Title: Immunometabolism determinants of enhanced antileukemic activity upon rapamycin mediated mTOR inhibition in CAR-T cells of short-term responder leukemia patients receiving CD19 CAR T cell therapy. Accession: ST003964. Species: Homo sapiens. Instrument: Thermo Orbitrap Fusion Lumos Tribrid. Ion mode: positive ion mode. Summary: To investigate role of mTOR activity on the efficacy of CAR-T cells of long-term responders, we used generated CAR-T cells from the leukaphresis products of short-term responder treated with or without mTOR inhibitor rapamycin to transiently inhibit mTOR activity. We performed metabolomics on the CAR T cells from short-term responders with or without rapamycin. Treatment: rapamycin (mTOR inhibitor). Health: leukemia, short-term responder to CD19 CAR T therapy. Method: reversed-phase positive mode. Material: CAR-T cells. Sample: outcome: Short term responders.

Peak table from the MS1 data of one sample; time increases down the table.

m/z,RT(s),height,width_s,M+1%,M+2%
366.2121,910,4.4e5,14,-,-
279.1955,910,4.2e5,5,-,-
481.2417,910,4.1e5,3,-,-
458.3841,910,9.1e5,36,-,-
453.2479,910,5.2e5,8,-,-
499.2892,910,4.7e5,4,-,-
327.2164,910,4.4e5,8,-,-
486.3794,910,4.3e5,4,-,-
167.0554,911,1.8e6,4,-,-
319.2843,911,9.0e5,4,-,-
225.0432,911,7.1e5,3,-,-
469.2412,911,5.9e5,63,-,-
249.0584,911,5.8e5,2,-,-
450.3062,911,4.8e5,6,-,-
293.1366,911,4.6e5,5,-,-
165.1274,911,4.1e5,4,-,-
327.1422,911,4.0e5,6,-,-
149.0448,911,2.2e6,4,-,-
225.0607,911,9.9e5,4,-,-
363.3107,911,7.5e5,5,-,-
178.2866,911,7.0e5,3,-,-
508.1884,911,5.4e5,3,-,-
532.3118,911,5.3e5,6,-,-
423.2372,911,4.1e5,2,-,-
431.0865,911,3.7e5,3,-,-
224.0633,912,1.3e6,4,-,-
485.1125,912,1.2e6,4,-,-
336.3109,912,9.3e5,4,-,-
429.0888,913,2.1e6,9,-,-
522.3273,913,6.1e5,21,-,-
541.2985,913,5.8e5,6,-,-
343.2114,913,5.3e5,16,-,-
446.3109,913,4.8e5,7,-,-
421.2606,913,4.7e5,2,-,-
437.2155,913,4.9e5,11,-,-
565.5667,914,9.3e5,37,-,-
467.3020,914,5.5e5,4,-,-
205.1222,914,5.0e5,3,-,-
313.2375,914,4.1e5,7,-,-
451.2704,914,4.1e5,7,-,-
439.2707,914,6.7e5,21,-,-
790.5883,915,9.7e5,5,-,-
402.3213,915,9.0e5,4,-,-
785.5450,915,6.8e5,12,-,-
365.1947,915,5.5e5,9,-,-
158.1539,915,5.3e5,5,-,-
421.3679,915,5.0e5,6,-,-
332.2433,915,4.3e5,4,-,-
730.2449,916,2.1e6,8,68,61
746.5627,916,1.8e6,7,40,-
666.4638,916,1.2e6,14,-,-
402.3581,916,8.9e5,9,-,-
430.0893,916,8.5e5,10,-,-
506.3322,916,7.5e5,6,-,-
488.2857,916,5.4e5,5,-,-
243.1229,916,5.0e5,5,-,-
384.3472,916,1.9e6,10,35,-
352.3210,916,1.9e6,5,-,-
367.3207,916,1.0e6,12,-,-
344.2067,916,8.7e5,23,-,-
267.1220,916,7.5e5,4,-,-
397.2219,916,7.1e5,80,-,-
355.2114,916,6.1e5,47,-,-
151.1481,916,6.0e5,19,-,-
528.4261,916,5.9e5,24,-,-
295.1159,916,5.6e5,4,-,-
309.1311,916,5.5e5,4,-,-
229.1435,916,4.1e5,14,-,-
674.4626,917,2.1e6,4,43,-
807.5725,917,1.8e6,72,-,-
686.4393,917,8.6e5,14,-,-
412.3787,917,8.5e5,8,-,-
512.3065,917,7.3e5,19,-,-
382.3678,917,6.3e5,5,-,-
339.1416,917,5.9e5,6,-,-
530.4051,917,5.6e5,12,-,-
498.4157,917,5.6e5,9,-,-
430.2798,917,5.1e5,2,-,-
667.1766,917,1.1e6,7,-,-
531.2759,917,1.1e6,6,-,-
349.3101,917,1.0e6,20,-,-
784.5416,917,9.9e5,21,-,-
668.1770,917,9.2e5,7,61,-
456.4049,917,8.4e5,15,-,-
329.1957,917,7.6e5,47,-,-
651.1455,917,7.5e5,7,-,-
450.3060,917,6.8e5,6,-,-
707.1695,917,6.2e5,7,-,-
302.1600,917,5.7e5,10,-,-
454.3892,917,5.3e5,14,-,-
477.3945,917,4.9e5,6,-,-
177.0910,917,4.9e5,10,-,-
551.3278,918,9.2e5,21,-,-
393.2297,918,5.4e5,7,-,-
339.2167,918,5.3e5,27,-,-
109.1011,919,1.1e6,128,-,-
828.6113,919,7.0e5,71,-,-
564.4300,919,6.4e5,9,-,-
327.2168,919,5.6e5,10,-,-
123.1023,919,4.8e5,7,-,-
446.3117,919,4.3e5,3,-,-
265.1798,919,4.2e5,3,-,-
181.0860,919,7.7e5,27,-,-
409.2599,919,5.9e5,5,-,-
340.1963,919,5.3e5,7,-,-
411.3471,920,1.6e6,6,-,-
194.1539,920,4.9e5,13,-,-
522.2912,920,4.7e5,8,-,-
149.6050,920,1.1e6,6,-,-
487.3607,921,7.5e5,5,-,-
221.1538,921,7.0e5,17,-,-
242.2480,921,6.7e5,4,-,-
336.2381,921,6.7e5,9,-,-
393.3365,921,6.5e5,12,-,-
426.2335,921,5.9e5,14,-,-
375.3256,921,5.5e5,5,-,-
400.2691,921,5.3e5,8,-,-
776.2324,922,7.4e5,18,-,-
456.3688,922,7.3e5,19,-,-
552.3368,922,7.2e5,26,-,-
736.5428,922,6.8e5,14,-,-
423.2372,922,6.8e5,14,-,-
520.3121,922,6.8e5,21,-,-
586.4369,922,6.3e5,5,-,-
531.3868,922,5.0e5,3,-,-
328.2119,922,5.0e5,9,-,-
481.2789,922,4.6e5,6,-,-
416.2280,922,4.6e5,4,-,-
685.4357,922,1.3e6,20,-,-
466.4105,922,8.7e5,5,-,-
435.3469,922,6.7e5,8,-,-
343.2114,922,4.8e5,5,-,-
924.2697,922,4.6e5,6,-,-
468.2809,922,4.6e5,5,-,-
122.1043,922,4.5e5,6,-,-
372.2017,922,4.5e5,7,-,-
443.3346,923,1.2e6,6,-,-
283.1752,923,8.1e5,5,-,-
137.0597,923,7.0e5,10,-,-
556.4585,923,7.0e5,8,-,-
171.1492,923,6.5e5,16,-,-
416.3375,923,6.4e5,4,-,-
416.3010,923,5.6e5,4,-,-
478.2652,923,5.6e5,7,-,-
286.2014,923,5.2e5,7,-,-
586.4677,923,4.7e5,6,-,-
377.3263,923,1.4e6,7,-,-
399.3083,923,1.1e6,6,-,-
239.1491,923,1.1e6,14,-,-
504.3170,923,8.2e5,18,-,-
165.1273,923,7.4e5,10,-,-
355.2114,923,7.1e5,12,-,-
378.3580,923,7.1e5,5,-,-
536.3431,923,6.5e5,5,-,-
333.3001,923,6.2e5,6,-,-
137.1325,923,6.2e5,23,-,-
221.1174,923,5.8e5,14,-,-
357.1526,923,5.8e5,5,-,-
166.0863,923,4.9e5,5,-,-
409.3681,923,4.9e5,3,-,-
422.3845,924,1.5e6,5,-,-
122.0929,924,9.6e5,5,-,-
355.2834,924,8.3e5,13,-,-
628.1950,924,8.0e5,18,-,-
417.2101,924,4.7e5,6,-,-
631.1750,925,1.4e6,5,-,-
122.1005,925,1.1e6,23,-,-
532.3123,925,5.6e5,5,-,-
309.2792,925,5.3e5,9,-,-
167.0703,925,5.0e5,7,-,-
422.3482,925,1.4e6,4,-,-
313.2741,925,1.3e6,4,-,-
595.1373,925,1.3e6,6,-,-
658.2052,925,7.6e5,7,-,-
248.0590,925,6.1e5,14,-,-
350.3265,926,1.8e6,7,-,-
149.6117,926,1.2e6,5,-,-
279.1587,926,8.2e5,17,-,-
596.1379,926,8.1e5,6,-,-
100.0135,926,6.6e5,9,-,-
281.0509,926,5.5e5,5,-,-
313.2009,926,4.7e5,5,-,-
163.1117,926,1.0e6,59,-,-
207.0175,926,6.2e5,16,-,-
471.2201,926,6.0e5,16,-,-
613.1477,926,5.8e5,3,-,-
513.2675,926,5.4e5,5,-,-
281.2476,926,4.7e5,5,-,-
472.3996,927,8.3e5,20,-,-
446.2389,927,5.4e5,12,-,-
500.4311,928,1.1e6,23,42,-
225.1123,928,9.5e5,124,-,-
161.0961,928,8.2e5,38,-,-
356.0706,928,8.1e5,7,-,-
387.2375,928,5.9e5,5,-,-
284.9107,928,5.6e5,6,-,-
293.2115,928,5.0e5,5,-,-
186.9811,928,2.0e6,53,-,-
153.0910,928,2.0e6,168,-,-
258.1700,928,9.2e5,98,-,-
407.3520,928,7.0e5,42,-,-
405.2662,928,6.8e5,14,-,-
816.2147,928,6.1e5,8,-,-
813.6197,928,6.0e5,5,-,-
1147.3261,928,5.8e5,7,98,-
123.0934,928,4.5e5,4,-,-
315.2531,929,1.5e6,4,-,-
422.2387,929,9.3e5,94,-,-
213.1485,929,7.9e5,51,-,-
365.3048,929,5.3e5,8,-,-
437.3629,929,8.0e5,28,-,-
402.3216,929,6.9e5,8,-,-
149.1325,929,6.6e5,32,-,-
514.4104,929,6.6e5,51,-,-
556.4579,929,6.1e5,11,-,-
416.2282,929,5.3e5,4,-,-
454.3894,930,8.6e5,10,-,-
403.3188,930,7.6e5,4,-,-
307.1527,930,5.0e5,9,-,-
100.0132,930,5.0e5,7,-,-
630.1741,930,2.2e6,6,-,-
363.3259,930,2.2e6,6,-,-
141.0910,930,2.0e6,138,-,-
177.1275,930,1.4e6,139,-,-
124.0838,930,1.4e6,96,-,-
153.0546,930,7.1e5,15,-,-
289.1649,930,6.6e5,24,-,-
469.2414,930,6.2e5,6,-,-
366.2122,930,5.8e5,13,-,-
165.1274,930,5.8e5,9,-,-
504.2809,930,5.6e5,6,-,-
203.2199,930,5.2e5,8,-,-
419.3522,930,5.1e5,6,-,-
451.2704,930,4.4e5,9,-,-
518.2965,930,4.2e5,6,-,-
118.0651,931,2.2e6,166,-,-
155.1066,931,1.7e6,119,-,-
139.1117,931,1.6e6,144,-,-
209.1172,931,1.3e6,97,-,-
878.2820,931,1.1e6,15,87,79
171.1016,931,1.1e6,155,-,-
140.9957,931,1.1e6,32,-,-
434.2386,931,1.0e6,109,-,-
205.1223,931,7.3e5,24,-,-
223.1694,931,6.9e5,28,-,-
192.1019,931,6.0e5,13,-,-
488.3219,931,5.3e5,8,-,-
239.1278,933,1.3e6,114,-,-
409.2604,933,8.1e5,21,-,-
512.4317,933,7.5e5,34,-,-
498.4159,933,7.4e5,5,-,-
194.1540,933,7.2e5,17,-,-
180.1020,933,6.5e5,22,-,-
411.2758,933,6.5e5,4,-,-
524.3067,933,6.3e5,7,-,-
400.2695,933,6.3e5,6,-,-
439.2711,933,6.2e5,14,-,-
302.1601,933,6.2e5,9,-,-
115.9641,933,5.4e5,14,-,-
540.4635,933,4.9e5,6,-,-
136.0215,933,5.5e5,4,-,-
458.2749,933,5.0e5,6,-,-
111.5219,934,1.4e6,26,-,-
217.1047,934,7.7e5,13,-,-
138.9953,934,6.7e5,24,-,-
286.2013,935,6.0e5,9,-,-
760.5819,935,1.2e6,9,-,-
159.1168,935,1.2e6,75,-,-
480.2804,935,9.1e5,67,-,-
1146.3250,935,6.5e5,6,-,-
377.2294,936,1.8e6,5,-,-
409.2012,936,1.7e6,4,-,-
125.0596,936,1.3e6,95,-,-
113.0167,936,1.1e6,17,-,-
393.2308,936,7.7e5,4,-,-
479.4099,936,7.5e5,6,-,-
319.1945,936,7.4e5,18,-,-
167.0702,936,6.2e5,9,-,-
267.1591,936,1.9e6,131,-,-
410.2751,936,1.4e6,49,-,-
716.5526,936,1.2e6,8,-,-
318.2276,936,1.1e6,15,-,-
402.2852,936,8.4e5,41,-,-
101.0597,936,7.7e5,89,-,-
279.1953,936,5.6e5,8,-,-
672.5266,937,1.8e6,7,-,-
181.1224,937,1.7e6,133,-,-
255.1591,937,1.6e6,100,-,-
360.2018,937,1.5e6,77,-,-
353.2340,937,1.2e6,55,-,-
223.1331,937,1.1e6,94,-,-
482.2960,937,1.0e6,44,-,-
452.2492,937,9.4e5,100,-,-
207.1380,937,8.2e5,101,-,-
518.3324,937,7.7e5,19,-,-
358.2587,937,7.7e5,7,-,-
371.2055,937,6.5e5,14,-,-
299.1855,937,6.2e5,25,-,-
262.1801,937,5.2e5,5,-,-
122.1010,937,1.1e6,17,-,-
195.1015,937,9.9e5,79,-,-
221.1538,937,9.6e5,41,-,-
100.0139,937,6.0e5,5,-,-
379.2120,937,5.6e5,17,-,-
144.9848,937,5.2e5,6,-,-
406.2438,938,1.9e6,69,-,-
396.2229,938,1.2e6,68,-,-
406.2802,938,1.0e6,68,-,-
301.1647,938,8.2e5,35,-,-
257.1384,938,8.2e5,104,-,-
194.1176,938,7.0e5,9,-,-
480.3168,938,6.9e5,20,-,-
794.5691,938,6.9e5,15,-,-
347.2254,938,6.8e5,11,-,-
158.1539,938,6.2e5,6,-,-
243.1228,938,6.0e5,5,-,-
488.2861,938,5.4e5,4,-,-
1001.2865,939,1.9e6,27,-,-
165.0910,939,1.6e6,130,-,-
478.3011,939,1.5e6,64,-,-
434.2749,939,1.5e6,86,-,-
476.2856,939,1.3e6,68,-,-
426.2701,939,1.2e6,25,-,-
520.3118,939,7.9e5,45,-,-
536.3432,939,7.0e5,9,-,-
416.2280,939,6.0e5,9,-,-
555.3146,939,5.9e5,5,-,-
115.0753,939,1.8e6,133,-,-
304.1757,939,1.8e6,104,-,-
394.2436,939,1.5e6,53,-,-
466.3011,939,1.4e6,41,-,-
227.1280,939,1.4e6,153,-,-
251.1642,939,1.3e6,27,-,-
454.2648,939,1.3e6,73,-,-
490.3013,939,9.8e5,70,-,-
131.0702,939,9.0e5,105,-,-
474.3063,939,9.0e5,28,-,-
529.2623,939,8.7e5,7,-,-
338.2175,939,8.6e5,99,-,-
470.2598,939,7.9e5,4,-,-
143.9589,939,7.9e5,18,-,-
191.1067,939,6.9e5,69,-,-
481.2789,939,6.6e5,10,-,-
515.2830,939,6.2e5,13,-,-
443.2633,939,6.0e5,15,-,-
523.2895,939,5.1e5,6,-,-
151.1481,939,5.0e5,11,-,-
267.1955,939,4.7e5,6,-,-
334.1861,940,2.1e6,100,-,-
348.2017,940,2.0e6,75,-,-
397.1835,940,1.8e6,6,-,-
234.1323,940,1.5e6,5,-,-
408.2231,940,1.3e6,28,-,-
460.2907,940,1.2e6,69,-,-
685.4355,940,1.1e6,5,-,-
462.2700,940,1.1e6,90,-,-
357.1522,940,1.1e6,7,-,-
421.2615,940,8.0e5,25,-,-
127.0753,940,7.9e5,121,-,-
366.2122,940,7.6e5,9,-,-
423.2759,940,7.4e5,9,-,-
469.2413,940,7.1e5,9,-,-
511.2516,940,7.1e5,4,-,-
407.2436,940,7.1e5,5,-,-
372.2379,940,6.8e5,21,-,-
456.2804,940,6.1e5,9,-,-
499.2889,940,6.0e5,5,-,-
532.3117,940,5.9e5,7,-,-
193.1223,940,1.7e6,113,-,-
418.2439,940,1.7e6,49,-,-
410.2387,940,1.4e6,27,-,-
353.1572,940,1.3e6,9,-,-
382.2436,940,1.3e6,47,-,-
513.2672,940,1.1e6,8,-,-
249.1485,940,1.0e6,98,-,-
376.1966,940,9.5e5,67,-,-
364.1967,940,9.4e5,53,-,-
236.1298,940,9.2e5,4,-,-
481.2415,940,8.1e5,12,-,-
489.2310,940,8.0e5,4,-,-
311.2220,940,7.6e5,50,-,-
327.2166,940,7.1e5,18,-,-
330.1607,940,7.1e5,9,-,-
468.2804,940,7.1e5,16,-,-
452.2856,940,6.8e5,11,-,-
368.2277,940,6.4e5,5,-,-
111.0440,940,5.2e5,28,-,-
415.1941,941,1.6e6,6,-,-
450.2699,941,1.6e6,36,-,-
494.2960,941,1.5e6,18,-,-
455.2254,941,1.5e6,8,-,-
448.2543,941,1.4e6,15,-,-
1002.2857,941,1.3e6,15,-,-
446.2751,941,1.3e6,49,-,-
466.2646,941,1.2e6,32,-,-
197.1172,941,1.2e6,126,-,-
404.2282,941,1.2e6,12,-,-
418.2802,941,1.2e6,49,-,-
390.2124,941,1.2e6,58,-,-
383.1678,941,1.0e6,8,-,-
